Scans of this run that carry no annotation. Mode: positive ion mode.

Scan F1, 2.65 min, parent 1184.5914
VS (50-100%) | 531.2712
S (20-50%) | 1184.5924
M (5-20%) | 548.2966
W (0-5%) | 397.1983, 637.3023

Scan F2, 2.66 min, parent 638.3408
VS (50-100%) | 582.2424
S (20-50%) | 526.1805
M (5-20%) | 337.0224, 393.0843, 394.0882, 525.1767, 581.2398
W (0-5%) | 338.0241, 470.1181, 621.3061

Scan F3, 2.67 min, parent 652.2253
VS (50-100%) | 635.2850
M (5-20%) | 184.0713, 526.1768, 581.2363, 582.2462
W (0-5%) | 525.1711

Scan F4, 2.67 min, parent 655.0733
VS (50-100%) | 638.3025
S (20-50%) | 581.2379, 582.2410, 637.2997
M (5-20%) | 525.1762, 526.1799
W (0-5%) | 337.0226, 393.0840

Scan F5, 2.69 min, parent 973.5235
VS (50-100%) | 637.3004, 638.3043
S (20-50%) | 639.3085, 654.3271, 655.3312
M (5-20%) | 581.2394, 582.2429, 656.3328

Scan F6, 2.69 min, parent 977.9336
VS (50-100%) | 659.2806, 977.9313
S (20-50%) | 581.2390, 637.3005, 638.3036, 639.3083, 660.2878
M (5-20%) | 582.2440, 583.2437, 659.7997

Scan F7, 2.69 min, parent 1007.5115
VS (50-100%) | 637.2994, 724.3999
S (20-50%) | 654.3267
M (5-20%) | 581.2410, 725.4070, 947.5107, 1007.5256
W (0-5%) | 88.1125, 354.3386, 638.3043

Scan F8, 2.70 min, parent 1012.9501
VS (50-100%) | 974.4234
S (20-50%) | 974.9254, 1012.9478
M (5-20%) | 637.3012

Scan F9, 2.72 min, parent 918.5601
VS (50-100%) | 637.3005, 918.5735
S (20-50%) | 581.2391
W (0-5%) | 525.1786

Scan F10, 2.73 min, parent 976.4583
VS (50-100%) | 637.3002, 638.3043, 659.2844, 660.2877, 976.4630
S (20-50%) | 639.3087, 661.2903
M (5-20%) | 581.2396, 582.2438, 655.3321

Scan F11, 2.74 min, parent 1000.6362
VS (50-100%) | 364.3412
S (20-50%) | 151.0967, 347.3141, 1000.6337
M (5-20%) | 637.3032

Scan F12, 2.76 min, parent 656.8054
VS (50-100%) | 639.3080
S (20-50%) | 583.2458
M (5-20%) | 527.1838, 582.2418, 637.2993, 640.3099
W (0-5%) | 526.1812

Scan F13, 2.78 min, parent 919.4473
VS (50-100%) | 531.2714, 637.3011
S (20-50%) | 638.3041, 654.3269
M (5-20%) | 532.2814, 548.2972, 581.2387, 582.2430, 919.4556
W (0-5%) | 397.1996

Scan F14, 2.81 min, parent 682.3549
VS (50-100%) | 682.3595
M (5-20%) | 581.2374, 622.3391, 637.3087
W (0-5%) | 104.1090, 525.1741, 581.2734, 629.4899, 664.4172, 680.1633

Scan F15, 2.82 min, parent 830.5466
VS (50-100%) | 830.5483
S (20-50%) | 812.5368
M (5-20%) | 184.0734, 794.5326
W (0-5%) | 531.2712, 532.2777, 712.4642

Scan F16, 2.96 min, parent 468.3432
VS (50-100%) | 468.3421
M (5-20%) | 425.3008, 450.3329
W (0-5%) | 62.0630, 283.1738, 296.3212, 314.3352, 327.3237, 407.2890, 451.3632

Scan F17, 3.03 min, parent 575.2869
VS (50-100%) | 433.1523
M (5-20%) | 279.1139, 321.0311, 335.1781, 377.0911, 575.2905
W (0-5%) | 271.2077

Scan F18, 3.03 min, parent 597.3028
VS (50-100%) | 537.2813, 597.3063
M (5-20%) | 59.0637, 269.1360, 403.2080, 455.1313, 555.2911

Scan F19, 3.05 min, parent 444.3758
VS (50-100%) | 444.3768
S (20-50%) | 59.0630
M (5-20%) | 310.2251, 324.2223, 427.3723
W (0-5%) | 184.0705, 341.9775

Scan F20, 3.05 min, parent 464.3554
VS (50-100%) | 429.3196
S (20-50%) | 411.3075, 464.3576
M (5-20%) | 267.2664, 343.0171
W (0-5%) | 127.0381, 145.0484

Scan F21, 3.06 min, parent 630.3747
VS (50-100%) | 630.3789
S (20-50%) | 531.2741
M (5-20%) | 100.1133, 119.0850, 263.1274, 397.1975
W (0-5%) | 133.0626, 307.1177, 367.3382, 411.1787

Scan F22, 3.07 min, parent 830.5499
VS (50-100%) | 830.5512
S (20-50%) | 812.5388
M (5-20%) | 184.0734, 531.2751
W (0-5%) | 496.3387, 548.3027, 794.5278, 794.5645

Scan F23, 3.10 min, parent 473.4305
VS (50-100%) | 88.1141, 473.4300
M (5-20%) | 59.0649, 438.3398, 455.3262
W (0-5%) | 88.0749

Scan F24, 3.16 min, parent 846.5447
VS (50-100%) | 846.5452
M (5-20%) | 184.0735, 828.5366
W (0-5%) | 620.3893, 634.4052, 646.4052, 702.4294, 787.5048, 810.5241, 829.3393

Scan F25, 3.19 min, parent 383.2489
VS (50-100%) | 323.2251
S (20-50%) | 341.2353, 383.2527

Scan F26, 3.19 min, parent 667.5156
VS (50-100%) | 667.5142
S (20-50%) | 323.2229, 607.4948
M (5-20%) | 309.2101, 327.2174, 341.2352, 383.2464
W (0-5%) | 401.2543, 415.2687, 625.5063

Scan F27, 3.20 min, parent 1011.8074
VS (50-100%) | 667.5149, 1011.8052
M (5-20%) | 727.5352
W (0-5%) | 309.2097, 685.5266

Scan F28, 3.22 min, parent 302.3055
VS (50-100%) | 302.3026
S (20-50%) | 285.2848
M (5-20%) | 267.1965, 284.9611, 285.1946
W (0-5%) | 55.0602, 81.0763, 95.0843, 135.0789, 249.2183

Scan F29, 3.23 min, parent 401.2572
VS (50-100%) | 289.0681, 323.2249, 383.3277
S (20-50%) | 301.1471, 341.2340
M (5-20%) | 149.0193, 240.2250, 291.2012, 343.2058, 359.2360

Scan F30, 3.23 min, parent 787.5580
VS (50-100%) | 443.2675, 787.5524
S (20-50%) | 309.2094, 667.5147, 727.5310
M (5-20%) | 327.2220, 383.2464, 401.2548, 635.4878, 653.4919

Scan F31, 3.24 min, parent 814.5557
VS (50-100%) | 796.5436, 814.5522
S (20-50%) | 778.5339
M (5-20%) | 184.0728

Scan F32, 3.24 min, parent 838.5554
VS (50-100%) | 820.5374, 838.5540
S (20-50%) | 802.5306
M (5-20%) | 184.0728

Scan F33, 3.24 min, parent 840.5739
VS (50-100%) | 804.5440, 822.5565, 840.5669
M (5-20%) | 184.0728, 714.4723

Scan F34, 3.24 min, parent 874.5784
VS (50-100%) | 874.5731
S (20-50%) | 820.5445, 856.5644
M (5-20%) | 184.0738, 838.5535

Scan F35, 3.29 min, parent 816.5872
VS (50-100%) | 798.5533
S (20-50%) | 184.0725, 780.5375
M (5-20%) | 648.4174

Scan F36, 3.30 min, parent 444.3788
VS (50-100%) | 59.0632, 324.2274, 342.2390, 444.3781
S (20-50%) | 310.2113, 323.2256, 384.2493
M (5-20%) | 309.2078, 324.2523, 427.3654

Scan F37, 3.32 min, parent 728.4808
VS (50-100%) | 728.4838
S (20-50%) | 668.5186
M (5-20%) | 184.0721
W (0-5%) | 327.2245, 383.2439, 384.2538, 443.2678, 444.2754, 608.5067, 667.5221

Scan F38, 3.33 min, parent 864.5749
VS (50-100%) | 864.5678
S (20-50%) | 846.5599
M (5-20%) | 184.0733, 738.4568, 828.5440
W (0-5%) | 736.4910, 805.4996, 828.4999, 828.5941, 847.3926

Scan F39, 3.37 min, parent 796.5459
VS (50-100%) | 796.5428
S (20-50%) | 778.5306
M (5-20%) | 184.0743
W (0-5%) | 613.4956, 646.4224, 754.2791, 760.5345

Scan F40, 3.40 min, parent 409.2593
VS (50-100%) | 149.0233, 150.0264, 392.2874
S (20-50%) | 349.2392
M (5-20%) | 167.0338, 168.0399, 279.1593, 280.1577, 367.2442
W (0-5%) | 113.1300

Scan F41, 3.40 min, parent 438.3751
VS (50-100%) | 239.1485, 421.3543, 438.3742
M (5-20%) | 89.0624, 133.0867, 149.0270, 184.0726, 385.2547, 397.2905, 421.2819

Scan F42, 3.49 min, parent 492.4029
VS (50-100%) | 102.1288, 475.2938, 492.4022
S (20-50%) | 363.1711, 419.2323
M (5-20%) | 251.0480, 307.1116, 307.1274, 325.2162, 475.3634

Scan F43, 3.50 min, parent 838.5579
VS (50-100%) | 838.5490
S (20-50%) | 802.5309, 820.5414
M (5-20%) | 184.0721
W (0-5%) | 632.3908, 637.3073

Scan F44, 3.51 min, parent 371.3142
VS (50-100%) | 88.1128, 129.0541, 312.2945
S (20-50%) | 59.0634, 101.0602, 111.0465, 259.1933, 266.9969, 268.2623, 354.3723

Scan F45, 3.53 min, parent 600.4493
VS (50-100%) | 600.4419
S (20-50%) | 177.0907
M (5-20%) | 415.2508
W (0-5%) | 133.0638, 133.0903, 415.2292, 540.2523, 541.3167, 583.3961, 598.4841

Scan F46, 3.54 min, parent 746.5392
VS (50-100%) | 746.5348
S (20-50%) | 728.5185
M (5-20%) | 177.0906, 184.0742
W (0-5%) | 356.2906, 413.2628, 547.3088, 729.3438, 729.4945

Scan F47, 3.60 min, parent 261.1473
VS (50-100%) | 98.9763
S (20-50%) | 99.9781, 140.0025, 141.0016, 158.9973, 159.0343, 160.0012
M (5-20%) | 160.0356, 177.0069, 178.0652

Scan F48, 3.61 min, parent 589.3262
VS (50-100%) | 589.3251
M (5-20%) | 59.0630
W (0-5%) | 383.3258, 384.3143, 384.3387, 572.3348

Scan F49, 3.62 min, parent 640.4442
VS (50-100%) | 447.3812, 640.4390
S (20-50%) | 383.3271
M (5-20%) | 149.0589, 250.1749, 580.3309
W (0-5%) | 367.1610

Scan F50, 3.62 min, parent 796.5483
VS (50-100%) | 778.5282, 796.5427
M (5-20%) | 184.0725
W (0-5%) | 613.4985

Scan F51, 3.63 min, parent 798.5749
VS (50-100%) | 391.2826, 780.5482
M (5-20%) | 149.0232, 184.0727, 279.1580
W (0-5%) | 167.0326, 762.5363

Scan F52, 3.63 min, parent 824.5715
VS (50-100%) | 824.5691
S (20-50%) | 806.5571
M (5-20%) | 184.0732, 788.5525
W (0-5%) | 764.4074, 765.4647, 788.5219, 788.5839, 821.8778

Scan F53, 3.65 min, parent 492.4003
VS (50-100%) | 102.1285
S (20-50%) | 363.1731, 419.2346, 475.2976, 492.4038
M (5-20%) | 251.0470, 307.1056

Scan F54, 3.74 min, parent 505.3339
VS (50-100%) | 505.3389
M (5-20%) | 59.0618, 134.0723, 149.0231, 425.3672, 470.3717
W (0-5%) | 150.0257, 184.0782, 328.2961, 408.3553

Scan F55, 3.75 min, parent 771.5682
VS (50-100%) | 413.2660
S (20-50%) | 753.5201
M (5-20%) | 184.0736
W (0-5%) | 381.2903

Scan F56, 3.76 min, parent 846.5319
VS (50-100%) | 846.5397
M (5-20%) | 184.0735, 828.5374
W (0-5%) | 620.3860, 650.3986, 702.4413, 786.5352, 788.5429, 810.5173, 828.5792

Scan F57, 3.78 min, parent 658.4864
VS (50-100%) | 658.4823
S (20-50%) | 177.0903
M (5-20%) | 459.2540
W (0-5%) | 133.0655, 369.3515, 641.4050, 656.3605

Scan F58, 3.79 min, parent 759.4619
VS (50-100%) | 759.4645
S (20-50%) | 219.1729, 524.2726
M (5-20%) | 184.0737, 217.1587, 358.3080, 468.2038, 630.3044, 686.3740, 742.4332

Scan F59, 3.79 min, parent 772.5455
VS (50-100%) | 754.5323, 772.5436
S (20-50%) | 184.0732

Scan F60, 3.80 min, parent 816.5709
VS (50-100%) | 816.5664
S (20-50%) | 798.5520
M (5-20%) | 184.0729
W (0-5%) | 185.0771, 646.4346, 716.4817, 780.5393

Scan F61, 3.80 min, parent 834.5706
VS (50-100%) | 817.5397
S (20-50%) | 834.5692
M (5-20%) | 576.2661, 632.3289, 660.3952, 688.3903, 761.4777

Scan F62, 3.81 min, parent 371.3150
VS (50-100%) | 59.0636, 227.1794, 268.2556, 268.2679, 354.3513
S (20-50%) | 101.0587, 129.0544, 249.9564, 355.0699, 371.3110

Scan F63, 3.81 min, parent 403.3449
VS (50-100%) | 403.3441
M (5-20%) | 293.2478, 368.3406, 385.3346, 386.3450
W (0-5%) | 178.1321, 201.1589, 254.9379, 343.1902, 367.3254

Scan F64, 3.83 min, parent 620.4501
VS (50-100%) | 369.3497
M (5-20%) | 230.2486, 500.3124

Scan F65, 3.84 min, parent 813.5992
VS (50-100%) | 413.2646
S (20-50%) | 184.0728, 795.5306
M (5-20%) | 185.0741, 478.3688, 630.4830, 754.4677, 795.5769

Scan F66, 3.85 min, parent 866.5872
VS (50-100%) | 848.5752, 866.5818
S (20-50%) | 830.5654
M (5-20%) | 184.0734
W (0-5%) | 740.4780

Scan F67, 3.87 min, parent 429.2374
VS (50-100%) | 429.2394
M (5-20%) | 184.0742, 369.1909, 383.3266, 393.3668
W (0-5%) | 165.0923, 205.1220, 355.2128, 355.2332, 383.3446

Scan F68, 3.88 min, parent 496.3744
VS (50-100%) | 496.3726
M (5-20%) | 453.3329, 478.3624
W (0-5%) | 184.0729, 283.1739, 355.3484, 355.3638, 435.3277, 478.3245, 479.3701

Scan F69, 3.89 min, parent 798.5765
VS (50-100%) | 780.5494
S (20-50%) | 184.0726, 391.2838
M (5-20%) | 149.0232

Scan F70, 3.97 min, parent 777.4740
VS (50-100%) | 219.1737, 648.3239, 759.5602
S (20-50%) | 179.1078, 524.2720, 630.3052, 686.3640, 704.3878, 742.4319
M (5-20%) | 592.2653

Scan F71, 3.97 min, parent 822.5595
VS (50-100%) | 804.5479, 822.5576
S (20-50%) | 184.0729

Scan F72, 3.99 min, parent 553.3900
VS (50-100%) | 185.0429, 383.3369
S (20-50%) | 283.1855
M (5-20%) | 184.0698, 383.3189

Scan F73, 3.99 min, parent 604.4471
VS (50-100%) | 369.3502
S (20-50%) | 604.4482
M (5-20%) | 587.4293
W (0-5%) | 383.3150

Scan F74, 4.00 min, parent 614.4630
VS (50-100%) | 614.4657
S (20-50%) | 177.0907
M (5-20%) | 133.0818, 341.1892, 369.3483, 383.3297, 415.2597, 448.7548, 453.3543
W (0-5%) | 501.3257

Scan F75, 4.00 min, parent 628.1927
VS (50-100%) | 355.0672, 371.1010, 628.1873
S (20-50%) | 223.0636, 281.0491, 445.1176
M (5-20%) | 266.9997, 341.0180, 429.0824, 593.1533

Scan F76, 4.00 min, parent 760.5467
VS (50-100%) | 742.5308, 760.5422
S (20-50%) | 184.0726

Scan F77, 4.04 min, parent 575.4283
VS (50-100%) | 369.3504
M (5-20%) | 147.1154, 161.1297, 386.3471, 413.2687
W (0-5%) | 207.0861, 215.1781, 243.2114

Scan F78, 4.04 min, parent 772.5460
VS (50-100%) | 754.5289, 772.5406
S (20-50%) | 184.0731

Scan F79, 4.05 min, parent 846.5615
VS (50-100%) | 828.5463, 846.5511
M (5-20%) | 184.0728

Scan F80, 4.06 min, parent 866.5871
VS (50-100%) | 866.5804
S (20-50%) | 830.5620, 848.5720
M (5-20%) | 184.0727

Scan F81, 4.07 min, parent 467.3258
VS (50-100%) | 355.1967, 411.2704
S (20-50%) | 215.0220, 231.0807, 391.2777, 432.3586, 450.3631
M (5-20%) | 149.0240, 175.0159, 467.3292

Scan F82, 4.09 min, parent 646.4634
VS (50-100%) | 369.3510
S (20-50%) | 467.3727, 629.3695, 646.4570
M (5-20%) | 313.1723, 391.2881, 453.3566, 611.4641, 628.4852, 629.4479

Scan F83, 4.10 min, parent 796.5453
VS (50-100%) | 778.5312, 796.5427
S (20-50%) | 184.0729

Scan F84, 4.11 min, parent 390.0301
VS (50-100%) | 311.2940
S (20-50%) | 184.0717, 223.0625, 349.0685, 373.1880, 373.3318
M (5-20%) | 157.0875, 263.2276, 285.9239, 291.1970

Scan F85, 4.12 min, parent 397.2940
VS (50-100%) | 397.2951
S (20-50%) | 149.0232, 173.0424
M (5-20%) | 150.0286, 155.0305, 216.9496, 285.1684, 379.3057, 380.2065
W (0-5%) | 316.9763

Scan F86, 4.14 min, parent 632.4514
VS (50-100%) | 369.3497
S (20-50%) | 632.4484
M (5-20%) | 370.3501, 371.3544, 615.4382
W (0-5%) | 357.0612, 367.3345, 383.3239

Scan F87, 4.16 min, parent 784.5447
VS (50-100%) | 766.5322
S (20-50%) | 184.0737
M (5-20%) | 393.2985, 414.2710
W (0-5%) | 394.2934

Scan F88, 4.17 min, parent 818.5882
VS (50-100%) | 818.5839
S (20-50%) | 800.5731
M (5-20%) | 184.0728
W (0-5%) | 635.4600, 759.4457

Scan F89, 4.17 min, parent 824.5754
VS (50-100%) | 806.5611, 824.5721
M (5-20%) | 184.0726

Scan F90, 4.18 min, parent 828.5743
VS (50-100%) | 796.5407, 810.5663
S (20-50%) | 184.0724
M (5-20%) | 658.4348, 769.4603, 778.5381, 792.5423, 792.5754

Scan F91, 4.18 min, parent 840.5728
VS (50-100%) | 840.5690
S (20-50%) | 822.5611
M (5-20%) | 184.0730
W (0-5%) | 450.3445, 670.4394, 672.4168, 781.4929, 804.5507

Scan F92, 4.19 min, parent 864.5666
VS (50-100%) | 864.5651
M (5-20%) | 681.5046, 805.4933

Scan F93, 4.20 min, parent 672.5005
VS (50-100%) | 672.4985
M (5-20%) | 177.0908, 369.3503
W (0-5%) | 133.0647, 265.1601, 459.2572, 467.3691, 559.0605, 637.4684, 655.3840

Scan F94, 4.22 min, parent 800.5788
VS (50-100%) | 782.5630, 800.5707
S (20-50%) | 184.0733
M (5-20%) | 391.2834, 392.2865, 393.2890
W (0-5%) | 764.5519

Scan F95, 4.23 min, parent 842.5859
VS (50-100%) | 806.5634, 824.5743, 842.5836
S (20-50%) | 184.0732
M (5-20%) | 674.4323

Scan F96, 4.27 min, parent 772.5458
VS (50-100%) | 772.5408
S (20-50%) | 754.5329
M (5-20%) | 184.0723

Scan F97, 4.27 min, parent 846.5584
VS (50-100%) | 846.5574
S (20-50%) | 828.5505
M (5-20%) | 184.0728
W (0-5%) | 663.4974, 787.4830

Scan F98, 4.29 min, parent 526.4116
VS (50-100%) | 177.0906, 526.4091
S (20-50%) | 327.1834
M (5-20%) | 133.0646, 509.3752
W (0-5%) | 102.1293, 509.3946

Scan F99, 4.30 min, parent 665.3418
VS (50-100%) | 665.3445
S (20-50%) | 237.1647
M (5-20%) | 119.0877, 133.0641, 235.1558, 369.3550, 429.1966, 605.4256, 607.4554, 648.5135

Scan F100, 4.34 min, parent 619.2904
VS (50-100%) | 619.2945
M (5-20%) | 369.3496, 370.3541, 589.2755
W (0-5%) | 117.0099, 149.0201, 473.2774, 478.3222, 559.3384, 563.2327

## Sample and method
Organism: Rattus norvegicus
Run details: feeding state: Fed; genotype: high capacity runner; time: 52 weeks of diet; treatment: ad libitum feeding; method: reversed phase LC-QTOF; material: plasma
Title: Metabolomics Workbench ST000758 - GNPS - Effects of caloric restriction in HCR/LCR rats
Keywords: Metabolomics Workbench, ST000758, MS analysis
